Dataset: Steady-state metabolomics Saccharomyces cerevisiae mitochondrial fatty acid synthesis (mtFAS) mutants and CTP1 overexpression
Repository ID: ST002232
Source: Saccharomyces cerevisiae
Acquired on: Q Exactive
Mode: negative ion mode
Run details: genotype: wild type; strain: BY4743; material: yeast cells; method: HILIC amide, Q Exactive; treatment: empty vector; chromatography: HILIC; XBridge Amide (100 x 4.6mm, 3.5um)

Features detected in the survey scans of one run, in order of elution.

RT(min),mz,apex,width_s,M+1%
11.42,114.020,1.0e7,2,-
11.42,145.062,7.7e6,4,-
11.42,131.046,7.0e6,1,-
11.42,290.088,2.9e7,4,12
11.42,218.067,2.2e7,4,-
11.42,200.057,2.0e7,6,9
11.42,242.080,1.3e7,4,-
11.42,113.036,7.1e6,1,-
11.42,98.025,6.2e6,1,5
11.44,133.014,7.3e6,1,4
11.44,158.010,5.8e6,1,5
11.44,101.025,1.9e7,1,5
11.44,131.046,6.6e6,1,-
11.44,113.036,5.3e6,2,-
11.45,91.030,4.8e6,1,-
11.45,83.025,4.6e6,1,-
11.46,309.102,1.2e7,4,-
11.48,133.034,9.6e6,1,-
11.48,133.014,7.7e6,1,-
11.48,158.010,4.3e6,1,-
11.51,115.004,1.4e7,5,-
11.51,104.036,8.8e6,5,3
11.51,158.010,5.3e6,1,-
11.51,98.025,4.7e6,3,5
11.51,131.046,4.6e6,4,-
11.51,129.020,4.4e6,5,-
11.57,101.025,2.2e7,1,5
11.57,133.014,1.7e7,2,4
11.57,175.061,1.2e7,2,-
11.57,98.025,5.4e6,2,-
11.61,175.061,1.2e7,1,8
11.61,175.036,1.0e7,2,-
11.61,131.083,9.5e6,2,6
11.61,104.036,6.8e6,1,-
11.61,184.002,6.3e6,2,-
11.61,133.014,6.1e6,2,-
11.61,145.062,5.8e6,2,-
11.61,98.025,5.2e6,1,-
11.61,115.004,5.1e6,2,-
11.61,130.088,4.9e6,9,-
11.61,131.046,4.8e6,2,-
11.66,104.036,6.8e6,2,3
11.68,104.036,7.7e6,2,-
11.69,98.025,5.2e6,2,-
11.70,101.025,1.5e7,2,-
11.70,96.960,7.4e6,2,-
11.73,156.991,2.1e7,2,-
11.73,340.125,1.3e7,2,14
11.73,250.093,1.0e7,2,-
11.73,184.002,7.6e6,2,-
11.73,155.066,6.8e6,2,-
11.73,281.108,5.2e6,2,12
11.73,251.097,4.8e6,3,11
11.73,130.088,4.4e6,7,-
11.73,495.194,9.5e6,2,21
11.73,496.178,5.7e6,3,20
11.74,91.030,5.0e6,1,-
11.74,83.025,4.3e6,1,-
11.77,156.991,1.5e7,3,5
11.77,133.015,1.8e7,2,5
11.77,115.004,8.4e6,2,5
11.77,175.061,7.8e6,2,-
11.79,175.036,9.2e6,1,6
11.80,406.066,7.7e6,1,15
11.83,174.938,2.0e7,1,-
11.83,133.015,8.1e6,1,-
11.83,116.929,4.8e6,1,-
11.84,330.870,8.2e6,6,6
11.87,403.555,4.9e6,6,27
11.87,79.957,4.4e6,3,-
11.88,156.991,7.4e6,1,-
11.89,482.674,5.7e6,1,5
11.90,640.653,1.3e7,1,7
11.90,542.686,8.4e6,2,-
11.90,79.957,5.9e6,1,-
11.90,776.576,4.6e6,1,-
11.94,196.923,6.8e6,2,-
11.94,156.991,6.4e6,3,-
11.95,640.653,1.7e7,1,-
11.95,79.957,9.9e6,1,-
11.95,642.651,9.1e6,1,-
11.95,776.577,7.7e6,1,-
11.95,482.674,5.7e6,1,-
11.95,778.574,4.7e6,1,-
11.96,174.937,9.4e6,1,-
11.98,176.998,5.0e6,1,-
11.99,179.056,2.5e7,7,5
11.99,161.046,4.6e6,13,10
11.99,79.957,1.8e7,2,-
11.99,95.953,1.5e7,1,-
11.99,196.923,8.1e6,3,-
11.99,156.991,5.5e6,3,-
11.99,176.917,4.8e6,2,-
12.02,640.653,2.5e7,2,-
12.02,506.727,1.5e7,3,-
12.04,101.025,6.8e6,2,-
12.05,270.839,1.6e7,6,-
12.05,79.957,1.3e7,2,-
12.05,196.923,9.7e6,1,-
12.05,97.960,9.5e6,2,-
12.05,176.917,5.4e6,2,-
12.05,156.991,5.1e6,1,-
12.07,79.957,1.5e7,4,-
12.08,778.574,7.2e6,3,-
12.08,580.641,6.7e6,3,-
12.08,678.608,5.5e6,3,-
12.11,368.806,2.5e7,4,-
12.11,444.718,2.2e7,2,-
12.11,310.793,1.0e7,2,-
12.11,370.803,6.7e6,2,-
12.11,406.762,2.8e7,2,-
12.11,234.880,2.1e7,4,-
12.11,642.650,1.6e7,4,-
12.12,95.953,7.1e6,2,-
12.13,156.991,5.3e6,2,6
12.13,176.917,6.1e6,2,-
12.14,368.806,2.8e7,2,3
12.14,270.839,2.0e7,2,-
12.14,79.957,1.4e7,2,-
12.14,196.923,1.0e7,2,-
12.14,233.883,4.4e6,4,-
12.14,778.574,8.3e6,2,-
12.14,912.500,4.6e6,2,-
12.15,776.576,1.4e7,3,-
12.19,542.686,2.5e7,5,-
12.19,310.793,1.3e7,6,-
12.19,446.715,1.0e7,4,-
12.19,580.641,9.9e6,5,-
12.19,678.608,8.0e6,5,-
12.19,582.638,5.5e6,5,-
12.21,680.606,4.4e6,4,-
12.21,444.718,2.6e7,4,-
12.21,234.880,2.3e7,6,-
12.21,270.839,1.9e7,4,-
12.21,79.957,1.7e7,2,-
12.21,330.870,1.0e7,4,5
12.22,482.674,1.3e7,4,-
12.22,544.683,1.2e7,5,-
12.22,484.671,6.2e6,5,-
12.22,406.772,5.6e6,4,-
12.23,408.759,1.1e7,6,-
12.23,194.937,6.8e6,9,-
12.23,233.883,4.8e6,4,-
12.24,606.074,2.5e7,2,22
12.24,481.979,6.8e6,2,13
12.25,97.960,1.1e7,2,-
12.25,420.996,7.8e6,1,-
12.26,95.953,9.9e6,1,-
12.28,308.795,2.0e7,3,-
12.28,406.762,2.0e7,3,-
12.28,98.965,1.4e7,4,-
12.28,97.960,1.1e7,4,-
12.28,776.576,1.1e7,2,7
12.28,444.718,1.1e7,2,-
12.28,542.686,1.1e7,2,-
12.28,481.979,6.8e6,5,-
12.28,408.759,5.5e6,3,-
12.28,196.923,1.2e7,4,-
12.30,176.917,6.8e6,4,-
12.30,132.030,4.7e6,22,-
12.31,294.083,1.2e7,4,-
12.32,392.050,4.8e6,4,10
12.33,324.032,4.7e6,8,-
12.33,298.069,4.4e6,8,-
12.35,156.991,6.3e6,4,-
12.37,603.004,1.0e7,5,20
12.37,161.046,4.4e6,9,-
12.37,438.091,1.3e7,6,14
12.37,422.954,6.9e6,4,16
12.37,439.075,5.7e6,4,-
12.37,179.056,1.4e7,5,9
12.38,154.062,5.2e6,10,8
12.40,232.893,7.4e6,7,-
12.41,333.059,9.3e6,5,9
12.41,369.967,5.1e6,5,-
12.43,236.056,6.9e6,98,-
12.44,272.000,1.2e7,7,7
12.44,578.010,5.6e6,5,19
12.45,662.102,1.7e7,5,25
12.45,214.892,6.0e6,9,-
12.45,798.034,5.3e6,4,34
12.46,638.031,1.2e7,4,16
12.46,439.086,1.1e7,5,-
12.47,232.902,1.2e7,9,-
12.48,782.061,6.6e6,5,28
12.49,113.025,6.8e6,10,-
12.49,158.926,9.1e6,7,-
12.49,330.879,7.4e6,7,-
12.50,194.947,2.0e7,11,-
12.50,98.956,7.0e6,4,-
12.50,134.047,2.4e7,15,-
12.50,196.895,7.4e6,10,-
12.51,314.905,1.0e7,7,-
12.51,96.964,9.0e6,1,-
12.51,178.884,8.4e6,11,-
12.51,198.918,2.0e7,14,-
12.51,352.861,6.6e6,7,-
12.51,216.919,4.7e6,11,-
12.52,336.887,6.7e6,12,-
12.52,216.928,2.2e7,13,-
12.54,113.025,8.4e6,3,-
12.54,356.989,6.5e6,5,-
12.55,574.035,1.8e7,7,-
12.55,536.079,7.8e6,8,-
12.55,205.035,6.1e6,8,-
12.55,693.993,4.7e6,7,-
12.56,166.975,1.9e7,6,-
12.56,168.991,4.6e6,7,-
12.56,678.020,4.5e6,8,-
12.56,580.043,4.5e6,8,-
12.56,113.025,9.8e6,2,-
12.57,318.059,1.1e7,6,-
12.57,260.025,1.0e7,5,28
12.57,131.035,5.8e6,7,-
12.57,232.083,1.8e7,6,12
12.57,383.131,1.2e7,6,19
12.57,71.014,7.0e6,6,-
12.58,440.107,2.7e7,6,14
12.58,70.030,1.3e7,6,4
12.58,280.104,1.3e7,6,11
12.58,94.030,4.3e6,6,-
12.58,600.155,2.7e7,5,24
12.58,220.083,2.0e7,6,-
12.58,89.025,1.6e7,5,-
12.58,202.072,1.1e7,6,-
12.58,482.149,7.5e6,7,26
12.58,362.107,5.6e6,7,16
12.58,154.051,4.4e6,6,-
12.59,520.105,1.4e7,7,-
12.59,141.017,1.4e7,22,-
12.59,460.084,8.8e6,7,16
12.59,130.051,7.4e6,6,-
12.59,681.257,7.3e6,4,-
12.59,85.030,6.3e6,8,-
12.59,322.114,1.4e7,6,17
12.59,376.101,1.4e7,6,-
12.59,113.025,1.1e7,7,-
12.59,160.062,1.2e7,6,-
12.59,342.129,1.1e7,6,-
12.59,119.035,5.2e6,6,-
12.59,378.098,4.6e6,6,19
12.59,387.134,4.6e6,6,-
12.59,190.072,4.6e6,6,-
12.60,322.044,1.5e7,6,14
12.60,422.128,9.0e6,7,-
12.60,498.123,6.6e6,7,-
12.60,178.973,1.1e7,13,-
12.60,101.025,8.3e6,15,10
12.62,275.125,6.6e6,5,19
12.64,401.016,5.0e6,6,-
12.66,289.033,1.2e7,6,-
12.71,196.895,8.8e6,7,-
12.73,178.884,1.1e7,7,-
12.74,604.070,1.8e7,5,19
12.76,394.955,4.5e6,10,-
12.77,356.990,4.4e6,8,-
12.77,199.001,9.5e6,6,5
12.78,519.052,2.2e7,4,15
12.78,378.981,2.1e7,6,-
12.78,541.034,7.6e6,4,14
12.78,168.991,5.2e6,6,-
12.79,357.000,6.6e6,7,-
12.79,160.962,5.0e6,6,-
12.81,85.030,5.7e6,14,-
12.82,173.009,8.4e6,12,-
12.82,448.004,7.6e6,5,13
12.83,129.020,6.0e6,12,-
12.83,545.982,4.5e6,5,-
12.83,87.009,6.5e6,8,5
12.85,96.960,1.8e7,5,-
12.87,275.017,5.8e6,9,9
12.88,134.047,1.2e7,5,-
12.88,587.134,4.4e6,11,27
12.89,368.059,5.4e6,6,-
12.89,620.020,5.0e6,6,21
12.90,633.127,1.2e7,4,23
12.90,554.123,1.3e7,5,-
12.90,649.101,6.6e6,5,24
12.90,447.062,6.4e6,5,15
12.90,773.197,5.0e6,6,-
12.90,742.068,4.8e6,5,-
12.92,272.089,1.4e7,6,12
12.92,338.048,6.6e6,6,12
12.92,304.061,1.2e7,6,-
12.92,306.076,8.5e6,6,15
12.93,96.960,1.8e7,2,-
12.93,258.038,7.2e6,11,-
12.94,96.960,2.3e7,1,-
12.96,134.047,1.2e7,18,-
12.99,360.971,8.6e6,7,-
12.99,376.944,1.0e7,9,9
13.00,241.012,1.2e7,7,7
13.01,420.091,1.4e7,6,15
13.01,505.988,1.3e7,7,13
13.01,402.011,1.4e7,6,-
13.04,341.109,9.6e6,6,16
13.05,439.087,4.8e6,5,-
13.08,482.961,8.3e6,6,-
13.12,442.017,1.8e7,7,12
13.16,196.895,5.7e6,24,-
13.17,178.884,6.7e6,25,-
13.23,78.959,1.9e7,1,-
13.31,78.959,1.6e7,2,-
13.37,173.105,8.8e6,12,-
13.37,245.125,8.2e6,12,-
13.37,335.157,9.1e6,12,13
13.47,202.120,4.4e6,8,-
13.50,78.959,1.2e7,2,-
13.54,78.959,1.2e7,6,-
13.56,96.960,1.2e7,7,-
13.58,405.128,4.4e6,11,14
13.58,307.151,7.7e6,11,14
13.59,145.099,2.9e7,11,-
13.59,217.119,8.0e6,11,11
13.65,78.959,1.2e7,4,-
13.65,134.048,4.3e6,101,-
13.67,96.960,1.1e7,63,-
13.68,78.959,1.1e7,6,-
13.93,96.970,1.1e7,47,-
14.05,78.959,8.4e6,1,-
14.27,78.959,8.4e6,44,-
14.72,96.960,7.5e6,18,-
14.77,96.970,7.7e6,15,-
15.01,96.970,7.5e6,12,-
15.02,78.959,7.0e6,3,-
15.06,78.959,6.3e6,2,-
15.09,78.959,6.8e6,3,-
15.12,217.119,2.6e7,11,-
15.13,175.061,4.9e6,24,-
15.16,78.959,6.8e6,2,-
15.20,78.959,6.9e6,3,-
15.20,96.970,7.9e6,2,-
15.22,78.959,6.8e6,2,-
15.25,78.959,7.4e6,2,-
15.26,96.960,5.2e6,2,-
15.27,111.009,9.7e6,6,-
15.29,96.970,8.2e6,2,-
15.29,78.959,7.3e6,14,-
15.31,96.970,8.3e6,2,-
15.33,96.970,9.5e6,10,-
15.36,217.119,2.9e7,17,11
15.36,101.025,5.5e6,25,-
15.38,271.081,4.3e6,13,-
15.41,156.078,2.6e7,10,-
15.42,521.328,2.5e7,8,21
15.42,347.216,2.2e7,8,-
15.42,695.439,6.6e6,8,-
15.42,445.193,4.6e6,11,-
15.44,174.102,5.7e6,10,9
15.44,132.086,1.4e7,11,-
15.44,369.198,4.9e6,11,16
15.47,147.103,4.9e6,11,-
15.49,96.970,8.7e6,8,-
15.49,469.204,5.3e6,24,-
15.49,78.959,5.1e6,1,-
15.50,173.093,6.3e6,13,-
15.54,131.087,8.6e6,4,-
15.60,154.062,7.3e6,21,9
15.70,134.048,5.5e6,74,-
15.73,191.020,8.8e6,1,6
15.75,217.119,5.7e6,2,-
15.75,154.062,4.4e6,2,8
15.76,307.151,2.5e7,2,13
15.76,191.020,9.9e6,2,-
15.78,96.970,7.8e6,2,-
15.78,78.959,6.6e6,2,-
15.78,217.119,4.3e6,2,-
15.82,307.151,2.3e7,1,-
15.82,191.020,2.0e7,1,7
15.82,111.009,8.6e6,1,6
15.82,194.906,7.6e6,1,-
15.82,175.061,7.2e6,1,7
15.82,96.970,6.8e6,2,-
15.82,154.062,5.2e6,1,-
15.83,130.088,4.8e6,39,7
15.85,307.151,1.0e7,3,13
15.85,173.105,8.8e6,3,7
15.85,96.970,6.6e6,3,-
15.91,191.020,1.4e7,1,7
15.91,96.970,6.2e6,3,-
15.94,111.009,5.7e6,6,-
15.97,96.970,5.8e6,2,-
15.98,78.959,4.7e6,1,-
16.03,96.970,5.9e6,7,-
16.05,111.009,4.6e6,13,-
16.11,191.020,1.1e7,13,-
16.17,96.970,5.5e6,3,-
16.21,194.906,4.8e6,13,-
16.26,191.020,9.4e6,3,7
16.26,96.970,5.6e6,2,-
16.28,194.906,4.8e6,3,-
16.30,96.970,5.2e6,3,-
16.34,96.970,5.5e6,1,-
16.34,78.959,5.3e6,7,-
16.39,96.970,5.5e6,2,-
16.47,191.020,5.3e6,4,6
16.57,191.020,5.5e6,6,6
16.65,194.906,6.4e6,7,-
16.70,194.906,5.7e6,1,-
16.80,194.906,6.3e6,2,-
